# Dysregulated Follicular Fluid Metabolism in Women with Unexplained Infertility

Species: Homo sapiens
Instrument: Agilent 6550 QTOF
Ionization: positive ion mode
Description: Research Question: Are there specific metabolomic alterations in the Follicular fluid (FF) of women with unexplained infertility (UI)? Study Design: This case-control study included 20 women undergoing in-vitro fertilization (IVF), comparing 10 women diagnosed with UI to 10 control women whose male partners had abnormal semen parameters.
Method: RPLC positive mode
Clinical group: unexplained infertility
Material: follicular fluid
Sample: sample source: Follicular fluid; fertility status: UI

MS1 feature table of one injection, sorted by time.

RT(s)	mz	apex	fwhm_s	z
92	328.1140	4.7e3	24	-
92	186.0621	4.6e3	23	-
92	356.1637	4.4e3	20	-
92	216.1189	4.3e3	20	-
92	209.0885	4.2e3	20	-
92	192.1187	4.2e3	20	-
92	222.0726	4.1e3	29	-
92	257.1102	4.0e3	39	-
92	232.1504	3.9e3	16	-
92	283.1250	3.5e3	20	-
92	237.0841	3.5e3	20	-
92	170.0571	3.3e3	28	-
92	192.0630	3.1e3	29	-
92	105.0681	3.0e3	27	-
92	596.2245	2.9e3	20	-
92	304.1485	2.9e3	39	-
92	171.0170	2.7e3	359	-
92	252.0835	2.7e3	42	-
92	236.0882	2.5e3	20	-
92	196.0575	2.4e3	32	-
92	243.1294	2.3e3	24	-
92	218.0985	2.2e3	20	-
92	197.0870	2.0e3	16	-
92	202.0404	1.8e3	42	-
92	213.1185	1.8e3	27	-
92	302.0979	1.6e3	16	-
92	195.0324	1.5e3	27	-
92	194.9682	1.2e3	123	-
92	114.9817	1.2e3	126	-
92	555.2404	1.2e3	24	-
92	215.0538	1.0e3	32	-
95	448.1897	2.6e4	24	1
95	129.9913	2.2e4	437	-
95	247.1041	1.9e4	29	-
95	248.0884	1.8e4	20	1
95	187.1045	1.4e4	16	-
95	317.1336	1.2e4	20	1
95	146.0874	1.2e4	16	-
95	132.9703	1.2e4	408	-
95	130.0624	1.1e4	24	-
95	201.0988	1.0e4	24	-
95	344.1432	1.0e4	24	1
95	191.0111	1.0e4	393	-
95	458.1382	7.9e3	24	1
95	232.1138	7.4e3	24	-
95	213.0880	6.9e3	20	-
95	197.0020	5.9e3	206	-
95	413.2083	5.3e3	20	-
95	306.1649	5.2e3	16	-
95	127.0355	5.1e3	25	-
95	241.0829	4.8e3	16	-
95	302.1329	4.7e3	24	-
95	180.0625	4.6e3	29	-
95	154.0831	4.3e3	24	-
95	243.0983	4.1e3	29	-
95	176.1250	4.0e3	16	-
95	229.0920	3.8e3	24	-
95	211.0720	3.5e3	24	-
95	321.1269	3.4e3	20	-
95	156.0988	2.9e3	24	-
95	155.1140	2.7e3	16	-
95	253.1147	2.5e3	24	-
95	333.1011	2.5e3	29	-
95	163.0351	2.4e3	42	-
95	289.1021	2.4e3	20	-
95	249.1079	1.8e3	32	-
95	168.0982	1.6e3	35	-
95	139.0721	1.6e3	32	-
95	176.0328	1.5e3	194	-
95	102.1261	1.5e3	29	-
95	207.0755	1.4e3	36	-
99	173.0755	2.5e4	17	-
99	102.0897	1.3e4	20	-
99	231.0806	1.2e4	16	-
99	113.1053	1.2e4	13	-
99	159.1102	9.4e3	20	-
99	156.1352	7.4e3	20	-
99	210.0727	5.5e3	29	-
99	143.1150	4.7e3	16	-
99	224.1245	4.2e3	24	-
99	137.0632	4.0e3	23	-
99	173.1258	3.3e3	16	-
99	151.0823	3.2e3	26	-
99	146.1145	3.0e3	20	-
99	190.0827	2.9e3	17	-
99	478.1999	2.9e3	27	-
99	538.2202	2.7e3	13	-
99	476.1853	2.4e3	23	-
99	372.1575	2.3e3	36	-
99	192.0984	2.0e3	23	-
99	207.1343	1.9e3	20	-
99	227.0900	1.8e3	23	-
99	354.1479	1.8e3	25	-
99	225.0871	1.7e3	24	-
99	200.1240	1.5e3	19	-
99	214.9680	1.5e3	103	-
99	490.1988	1.4e3	25	-
99	174.0526	1.2e3	58	-
99	197.0555	1.2e3	22	-
99	239.0476	1.1e3	39	-
104	198.1199	9.5e3	12	-
104	172.0935	8.4e3	17	-
104	193.0937	7.2e3	17	-
104	183.1092	6.9e3	22	-
104	154.1308	6.3e3	12	-
104	258.1655	3.3e3	17	-
104	157.0945	2.4e3	12	-
104	164.9195	2.4e3	43	-
104	126.0893	2.0e3	23	-
104	109.0387	1.5e3	149	-
108	169.0942	1.2e4	25	-
108	158.9708	5.4e3	230	-
108	198.0017	1.1e3	141	-
114	189.0171	1.1e3	50	-
114	253.0049	8.5e2	20	-
114	191.9661	8.3e2	13	-
114	133.9260	7.2e2	20	-
117	206.9833	9.1e2	121	-
117	273.0100	6.7e2	16	-
121	198.9980	4.0e3	211	-
121	280.0877	3.6e3	16	-
121	315.0096	2.6e3	173	-
121	114.0142	9.1e2	128	-
121	119.5483	5.9e2	16	-
124	184.0704	4.0e3	16	-
128	187.1410	9.3e3	21	1
128	233.0954	2.9e3	34	-
128	158.0773	1.9e3	39	-
128	324.1328	1.9e3	60	-
128	358.1238	1.5e3	57	-
128	336.0833	9.5e2	13	-
128	134.1150	9.1e2	17	-
130	110.0583	1.2e4	41	-
130	330.1648	9.6e3	58	1
130	174.1180	2.6e3	26	-
130	241.1145	1.8e3	36	-
130	123.0415	1.7e3	26	-
130	252.1390	1.5e3	29	-
130	188.1247	1.4e3	17	-
130	254.1570	1.2e3	21	-
130	331.1316	1.1e3	51	-
130	148.0377	1.1e3	116	-
130	232.0363	1.1e3	141	-
130	270.1106	9.9e2	95	-
130	196.1192	9.8e2	17	-
130	249.0854	9.6e2	37	-
130	252.1156	8.2e2	25	-
130	267.1640	7.1e2	21	-
130	262.1235	7.0e2	25	-
134	260.1559	9.3e3	15	1
134	120.0791	6.5e3	55	-
134	142.1199	4.4e3	29	-
134	180.0986	3.3e3	51	-
134	159.0884	3.0e3	43	-
134	278.0988	3.0e3	29	-
134	310.1235	2.8e3	51	-
134	149.0673	2.2e3	70	-
134	224.0881	1.9e3	29	-
134	248.1062	1.8e3	69	-
134	392.1643	1.7e3	29	-
134	203.0779	1.5e3	62	-
134	244.1122	1.4e3	32	-
134	127.0562	1.3e3	42	-
134	127.0834	1.3e3	122	-
134	272.0890	1.1e3	56	-
134	297.0926	1.0e3	77	-
134	170.0563	9.9e2	54	-
134	150.0880	9.0e2	74	-
134	189.0866	8.6e2	59	-
134	323.1354	8.5e2	66	-
134	251.0505	8.2e2	125	-
134	288.1454	7.7e2	62	-
134	555.2399	7.3e2	63	-
134	173.0915	6.6e2	18	-
138	183.1094	2.1e4	19	1
138	376.1697	6.1e3	55	1
138	174.1455	5.0e3	25	-
138	131.1154	3.0e3	74	-
138	478.1996	3.0e3	37	1
138	165.0969	2.4e3	15	-
138	151.0371	2.3e3	201	-
138	268.0964	2.2e3	65	-
138	583.2285	2.0e3	55	1
138	119.5657	1.6e3	165	-
138	215.1222	1.4e3	29	-
138	227.1291	1.3e3	51	-
138	167.0732	1.3e3	22	-
138	290.1545	1.2e3	36	-
138	276.9747	1.1e3	136	-
138	204.0623	9.5e2	78	-
138	503.1668	8.8e2	50	-
138	214.1041	6.8e2	32	-
138	220.0928	6.1e2	28	-
142	224.1244	1.2e4	37	-
142	462.2054	7.8e3	27	1
142	175.0336	4.8e3	341	-
142	192.0988	4.7e3	39	-
142	124.0373	3.1e3	78	-
142	222.1087	2.7e3	62	-
142	406.1776	2.1e3	34	-
142	142.0478	1.8e3	74	-
142	323.1699	1.8e3	37	-
142	188.0874	1.7e3	22	-
142	144.0626	1.6e3	51	-
142	317.1463	1.2e3	37	-
142	165.0662	1.2e3	31	-
142	230.0780	1.2e3	59	-
142	219.1004	1.0e3	38	-
142	223.1040	9.8e2	51	-
142	190.0456	9.8e2	32	-
142	250.1586	8.7e2	18	-
142	134.0583	8.7e2	55	-
142	496.2080	7.8e2	47	-
142	171.1110	7.5e2	30	-
142	205.1186	7.2e2	37	-
142	254.1004	6.4e2	29	-
142	166.0484	6.2e2	18	-
145	116.0687	1.3e4	74	-
145	351.2072	1.2e4	24	1
145	132.0993	7.5e3	20	-
145	187.0905	7.4e3	31	-
145	218.1710	4.5e3	27	-
145	189.1567	3.7e3	20	-
145	168.0622	3.2e3	40	-
145	156.0301	2.5e3	322	-
145	208.0946	2.4e3	85	-
145	146.0785	2.3e3	62	-
145	238.1030	1.9e3	34	-
145	215.0842	1.5e3	108	-
145	110.5394	1.4e3	129	-
145	248.1453	1.4e3	34	-
145	104.0683	1.3e3	70	-
145	274.1234	1.2e3	27	-
145	189.0292	1.0e3	45	-
145	141.0640	9.5e2	61	-
145	191.1023	9.0e2	69	-
145	284.2898	8.8e2	127	-
145	182.1138	8.8e2	82	-
145	294.0923	7.1e2	30	-
149	153.0636	1.7e4	25	-
149	136.0372	1.0e4	23	-
149	154.0475	1.0e4	23	-
149	582.2251	5.9e3	62	-
149	194.0785	5.1e3	34	-
149	458.1377	4.7e3	66	-
149	163.0490	3.1e3	127	-
149	128.0695	2.1e3	75	-
149	253.1141	2.0e3	41	-
149	240.0798	1.8e3	55	-
149	192.0629	1.5e3	70	-
149	175.1104	1.0e3	116	-
149	325.1361	9.7e2	30	-
149	211.1293	8.0e2	30	-
149	134.0677	7.5e2	23	-
149	226.1054	7.5e2	41	-
149	239.0252	6.6e2	41	-
149	446.1746	6.0e2	36	-
153	344.1440	5.5e3	66	-
153	158.0611	2.4e3	44	-
153	156.0990	1.9e3	60	-
153	173.1262	1.4e3	77	-
153	149.0205	1.1e3	116	-
153	299.1486	1.0e3	51	-
153	209.1165	1.0e3	37	-
153	185.1207	9.1e2	55	-
153	265.1110	7.9e2	38	-
153	198.0922	7.8e2	82	-
153	250.7993	7.1e2	91	-
153	281.1061	6.7e2	39	-
158	245.1249	3.7e3	34	-
158	119.1031	3.0e3	233	-
158	502.1635	2.5e3	63	-
158	169.0834	1.9e3	56	-
158	256.2593	1.8e3	158	-
158	158.1149	1.8e3	75	-
158	137.0214	1.7e3	196	-
158	127.0717	1.4e3	70	-
158	145.0728	1.3e3	66	-
158	271.1638	1.2e3	64	-
158	267.1176	1.0e3	109	-
158	356.1291	1.0e3	21	-
158	331.2216	9.5e2	106	-
158	223.1283	9.4e2	76	-
158	115.9559	8.4e2	65	-
158	768.0698	7.8e2	64	-
158	191.9370	7.2e2	118	-
158	376.8939	6.5e2	118	-
161	300.1542	6.7e3	59	1
161	293.2388	6.4e3	50	1
161	211.0926	3.4e3	60	-
161	190.0302	1.9e3	46	-
161	145.0462	1.8e3	21	-
161	181.0466	1.2e3	33	-
161	198.1108	1.1e3	18	-
161	168.1005	9.2e2	34	-
161	100.0367	9.1e2	92	-
161	229.1161	8.1e2	21	-
163	134.9673	4.6e3	396	-
163	476.1850	2.6e3	35	-
163	225.1221	1.7e3	48	-
163	301.1206	1.4e3	52	-
163	246.1281	1.3e3	48	-
163	338.1183	1.2e3	67	-
163	159.0411	1.1e3	123	-
163	526.2141	7.9e2	30	-
163	374.1537	5.7e2	41	-
168	285.1315	5.2e3	63	2
168	108.0659	2.8e3	131	-
168	200.1242	2.7e3	31	-
168	147.0514	1.7e3	59	-
168	173.9960	1.7e3	239	-
168	251.1568	1.4e3	35	-
168	256.1123	1.3e3	59	-
168	157.0491	1.1e3	95	-
168	186.9890	9.9e2	72	-
168	186.9997	8.1e2	72	-
172	328.1494	1.8e4	49	1
172	315.2270	9.8e3	158	-
172	143.1151	7.5e3	21	-
172	370.1803	5.7e3	23	1
172	167.1035	2.2e3	60	-
172	249.1078	1.8e3	80	-
172	190.1401	1.1e3	37	-
172	254.1362	8.9e2	23	-
172	233.1473	8.7e2	39	-
172	240.0238	7.4e2	58	-
172	177.1247	6.3e2	44	-
174	275.1058	9.7e3	27	1
174	201.0694	6.6e3	33	1
174	340.1325	3.4e3	45	-
174	390.1500	2.6e3	25	-
174	248.1718	2.6e3	37	1
174	213.1191	2.3e3	49	-
174	253.1243	1.8e3	18	-
174	219.0124	1.4e3	71	-
174	158.0650	1.2e3	26	-
174	128.9968	1.1e3	22	-
174	270.1506	1.0e3	25	-
174	302.0979	9.6e2	34	-
174	201.1207	9.3e2	23	-
174	220.0564	7.8e2	38	-
174	267.1651	7.0e2	25	-
179	610.2410	8.3e3	49	1
179	239.0774	2.9e3	171	-
179	169.1192	1.0e3	69	-
179	114.1258	9.1e2	23	-
179	189.0177	8.4e2	44	-
179	211.0570	8.0e2	45	-
179	158.0175	7.5e2	65	-
184	152.0679	2.6e4	20	-
184	118.1204	9.7e3	20	1
184	181.0935	6.2e3	26	-
184	245.0928	2.2e3	22	-
184	138.0888	2.2e3	44	-
184	233.0754	1.8e3	63	-
184	229.0961	1.7e3	35	-
184	100.1103	9.5e2	56	-
184	155.0376	9.0e2	66	-
184	161.0561	8.7e2	29	-
184	159.0638	8.5e2	44	-
184	338.3361	8.3e2	109	-
184	520.5007	8.1e2	95	-
184	460.1522	7.4e2	42	-
184	238.1404	6.8e2	41	-
184	216.0607	5.5e2	41	-
186	178.0830	2.0e4	90	1
186	133.0840	3.5e3	24	-
186	316.2301	2.3e3	161	-
186	177.1086	1.9e3	15	-
186	207.1167	1.2e3	59	-
186	354.1490	1.1e3	27	-
186	252.1173	1.0e3	26	-
186	155.0671	8.3e2	31	-
186	169.0466	8.0e2	42	-
186	105.0347	7.7e2	35	-
186	317.1422	6.3e2	19	-
186	147.0202	6.2e2	52	-
190	302.1914	2.4e4	30	1
190	196.1175	3.6e3	35	-
190	180.1345	1.6e3	22	-
190	176.1248	1.3e3	85	-
190	144.9904	9.4e2	31	-
190	189.0324	9.4e2	58	-
190	303.0443	5.4e2	27	-
195	336.1392	9.7e2	25	-
195	178.0247	7.6e2	53	-
195	262.1600	7.6e2	75	-
198	165.0283	6.4e3	31	-
198	160.1304	4.0e3	33	1
198	184.1661	2.0e3	22	-
198	246.1828	9.9e2	25	-
198	197.0281	9.3e2	46	-
198	139.0152	7.0e2	50	-
201	206.1137	7.9e3	65	-
201	128.1050	1.3e3	38	-
201	133.0406	1.1e3	36	-
201	255.1004	9.0e2	38	-
201	150.9397	7.4e2	56	-
201	127.1204	7.1e2	21	-
201	329.0246	5.7e2	25	-
